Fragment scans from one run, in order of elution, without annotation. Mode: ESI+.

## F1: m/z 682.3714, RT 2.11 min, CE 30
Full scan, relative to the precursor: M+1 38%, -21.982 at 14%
184.073[1.00]
86.096[0.03]
125.000[0.01]
185.077[0.01]
398.153[0.01]
455.846[0.01]
418.726[0.01]

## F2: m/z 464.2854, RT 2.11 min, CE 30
455.552[1.00]
354.377[0.88]
59.060[0.85]
132.786[0.83]
51.253[0.80]
107.715[0.77]
65.235[0.76]
55.622[0.75]

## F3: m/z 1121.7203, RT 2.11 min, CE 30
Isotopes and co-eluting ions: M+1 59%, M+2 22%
1121.706[1.00]
298.199[0.44]
166.160[0.42]
706.501[0.39]
216.122[0.26]
654.024[0.22]
423.325[0.22]
140.143[0.17]
354.159[0.17]
293.792[0.15]

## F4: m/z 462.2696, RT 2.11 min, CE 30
88.112[1.00]
97.064[0.69]
123.082[0.63]
102.128[0.62]
184.073[0.62]
350.171[0.55]
170.986[0.55]
92.900[0.53]
113.060[0.51]

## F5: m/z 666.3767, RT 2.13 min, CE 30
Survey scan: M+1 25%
184.073[1.00]
86.096[0.04]
666.368[0.02]
185.078[0.02]
290.851[0.02]

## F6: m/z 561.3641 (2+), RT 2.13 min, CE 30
312.712[1.00]
216.123[0.81]
650.136[0.75]
572.577[0.74]
716.734[0.73]
147.895[0.68]

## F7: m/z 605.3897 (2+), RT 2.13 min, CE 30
605.393[1.00]
216.123[0.65]
184.073[0.64]
498.331[0.33]
567.366[0.27]
397.778[0.16]
912.584[0.16]
454.799[0.13]
356.740[0.12]
280.949[0.11]
140.213[0.11]

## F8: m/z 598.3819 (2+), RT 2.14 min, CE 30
598.381[1.00]
246.134[0.69]
184.170[0.26]
476.319[0.24]
868.548[0.20]
447.792[0.19]
476.821[0.17]
284.685[0.15]
485.289[0.14]
334.727[0.13]
448.293[0.12]
375.766[0.11]
285.184[0.09]
385.857[0.09]
284.770[0.09]

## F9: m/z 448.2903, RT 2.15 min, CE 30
88.112[1.00]
85.028[0.68]
405.205[0.61]
61.969[0.37]
95.086[0.36]
298.976[0.35]

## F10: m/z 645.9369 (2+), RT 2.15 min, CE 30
645.938[1.00]
184.073[0.72]
476.316[0.25]
595.896[0.16]
476.820[0.14]
341.247[0.14]
868.555[0.11]
184.168[0.10]
334.730[0.10]
495.851[0.09]
630.636[0.08]
140.143[0.08]
185.076[0.08]
293.083[0.08]
485.288[0.08]
139.448[0.07]
306.980[0.07]

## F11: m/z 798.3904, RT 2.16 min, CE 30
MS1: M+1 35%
225.112[1.00]
184.073[0.76]
467.227[0.25]
218.807[0.08]
521.814[0.08]
115.908[0.08]

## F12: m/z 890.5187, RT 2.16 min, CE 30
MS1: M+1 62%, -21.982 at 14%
184.073[1.00]
890.526[0.04]
185.077[0.03]
104.106[0.03]
125.000[0.02]
843.986[0.01]
230.104[0.01]
390.840[0.01]
123.042[0.01]
432.453[0.01]

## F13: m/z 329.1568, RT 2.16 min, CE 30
89.963[1.00]
141.029[0.76]
138.869[0.70]
243.762[0.68]

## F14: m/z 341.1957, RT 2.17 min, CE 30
227.865[1.00]
306.236[1.00]
183.144[0.97]
130.944[0.88]

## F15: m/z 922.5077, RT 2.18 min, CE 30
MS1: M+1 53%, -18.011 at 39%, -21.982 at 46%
184.073[1.00]
185.077[0.02]
125.000[0.02]
655.556[0.02]
103.039[0.01]
268.310[0.01]

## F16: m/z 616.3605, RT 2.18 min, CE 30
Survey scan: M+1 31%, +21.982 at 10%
184.073[1.00]
616.362[0.06]
86.096[0.03]
466.087[0.02]
439.724[0.02]
230.030[0.02]

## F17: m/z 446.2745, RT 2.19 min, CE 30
88.112[1.00]
371.054[0.42]
292.757[0.40]
280.971[0.39]
197.941[0.36]
316.265[0.35]
95.086[0.35]

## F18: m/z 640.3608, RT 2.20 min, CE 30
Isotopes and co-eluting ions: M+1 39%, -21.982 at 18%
184.073[1.00]
86.096[0.04]
185.077[0.02]
224.738[0.02]
125.000[0.02]
204.112[0.01]

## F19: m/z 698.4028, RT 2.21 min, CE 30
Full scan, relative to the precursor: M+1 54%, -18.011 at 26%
184.073[1.00]
86.096[0.04]
133.649[0.03]
124.999[0.03]
129.390[0.02]
93.576[0.02]
74.316[0.02]
371.494[0.02]
79.123[0.02]

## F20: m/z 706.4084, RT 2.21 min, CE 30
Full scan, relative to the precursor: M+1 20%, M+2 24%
184.073[1.00]
86.097[0.03]
706.408[0.02]
125.000[0.01]
185.077[0.01]
360.852[0.01]

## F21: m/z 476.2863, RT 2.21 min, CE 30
364.176[1.00]
99.043[0.83]
335.253[0.73]
68.050[0.72]

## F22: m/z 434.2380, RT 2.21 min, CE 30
97.064[1.00]
115.075[0.80]
289.908[0.75]
99.044[0.72]
134.056[0.70]
189.863[0.68]
88.925[0.60]
367.969[0.58]

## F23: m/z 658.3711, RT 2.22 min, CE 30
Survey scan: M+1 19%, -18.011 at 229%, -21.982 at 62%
184.073[1.00]
133.086[0.05]
86.096[0.04]
89.060[0.04]
658.377[0.04]

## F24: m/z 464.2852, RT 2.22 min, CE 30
113.059[1.00]
310.126[0.87]

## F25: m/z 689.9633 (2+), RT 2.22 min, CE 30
184.073[1.00]
689.969[0.82]
184.170[0.23]
1195.761[0.22]
639.921[0.13]
507.310[0.13]
177.111[0.10]
359.531[0.09]
263.963[0.09]
144.177[0.08]

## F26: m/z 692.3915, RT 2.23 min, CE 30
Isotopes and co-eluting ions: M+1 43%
184.073[1.00]
86.096[0.04]
692.397[0.02]
624.571[0.01]

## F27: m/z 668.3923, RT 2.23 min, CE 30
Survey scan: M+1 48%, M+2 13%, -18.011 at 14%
184.073[1.00]
102.091[0.09]
86.096[0.04]
123.117[0.04]
185.077[0.03]
549.279[0.02]
121.101[0.02]
266.862[0.02]
666.015[0.02]
290.888[0.02]
259.919[0.01]
436.923[0.01]

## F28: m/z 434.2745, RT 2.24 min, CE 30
88.112[1.00]
97.064[0.77]
99.045[0.63]
139.877[0.53]
237.133[0.46]
333.813[0.46]

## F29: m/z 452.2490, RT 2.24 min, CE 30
311.256[1.00]
133.086[0.22]
97.065[0.19]
133.888[0.15]

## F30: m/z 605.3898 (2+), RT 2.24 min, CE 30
605.389[1.00]
184.073[0.65]
498.331[0.23]
216.123[0.19]
184.169[0.11]
202.109[0.11]
535.832[0.10]
157.087[0.08]

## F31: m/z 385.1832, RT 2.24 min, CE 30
88.112[1.00]
137.058[0.94]
255.124[0.84]
123.042[0.78]
216.976[0.73]

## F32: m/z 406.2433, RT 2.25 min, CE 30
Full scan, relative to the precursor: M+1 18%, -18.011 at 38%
123.081[1.00]
184.074[0.98]
97.065[0.87]
65.094[0.83]
65.089[0.76]

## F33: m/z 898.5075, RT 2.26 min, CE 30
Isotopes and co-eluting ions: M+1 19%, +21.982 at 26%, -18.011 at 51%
184.073[1.00]
133.973[0.03]
129.915[0.03]
191.793[0.02]

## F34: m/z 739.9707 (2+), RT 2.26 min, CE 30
739.974[1.00]
184.073[0.93]
1295.790[0.23]
184.170[0.21]
589.379[0.13]
1012.616[0.11]
548.334[0.11]
202.107[0.10]
447.793[0.09]
690.431[0.09]
385.269[0.09]
155.481[0.08]
737.460[0.08]
167.724[0.08]
154.729[0.07]
187.036[0.07]
567.215[0.07]
700.630[0.07]
258.216[0.07]
159.744[0.06]
173.968[0.06]

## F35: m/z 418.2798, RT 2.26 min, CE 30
99.044[1.00]
88.112[0.83]
59.060[0.72]
97.065[0.63]
61.931[0.60]
70.054[0.50]

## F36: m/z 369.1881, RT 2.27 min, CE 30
369.186[1.00]
88.112[0.70]
123.081[0.65]
246.975[0.56]
97.064[0.52]
137.133[0.44]

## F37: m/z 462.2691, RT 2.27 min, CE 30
102.128[1.00]
88.112[0.99]
123.081[0.95]
72.063[0.81]

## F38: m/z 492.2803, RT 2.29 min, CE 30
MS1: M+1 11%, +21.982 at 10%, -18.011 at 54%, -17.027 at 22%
363.172[1.00]
99.044[0.66]
419.234[0.59]
97.065[0.46]
88.112[0.42]
123.080[0.40]
115.997[0.34]
333.062[0.32]

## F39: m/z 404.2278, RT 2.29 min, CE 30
88.112[1.00]
97.064[0.45]
202.116[0.37]
123.081[0.35]
109.064[0.33]
184.162[0.32]

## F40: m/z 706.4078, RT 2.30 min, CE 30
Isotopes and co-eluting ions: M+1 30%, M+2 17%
184.073[1.00]
706.406[0.02]
86.096[0.02]
104.107[0.02]
125.000[0.02]
185.076[0.01]

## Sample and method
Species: Caenorhabditis elegans
Mass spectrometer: Thermo Orbitrap ID-X Tribrid
Time: day 1 adult
Method: positive mode lipidomics, C18
Material: whole worms (day 1 adults)
Genotype: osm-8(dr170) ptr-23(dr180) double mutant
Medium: NGM plates with OP50, 51 mM NaCl
Sample: sample source: C.Elegans tissue
Dataset: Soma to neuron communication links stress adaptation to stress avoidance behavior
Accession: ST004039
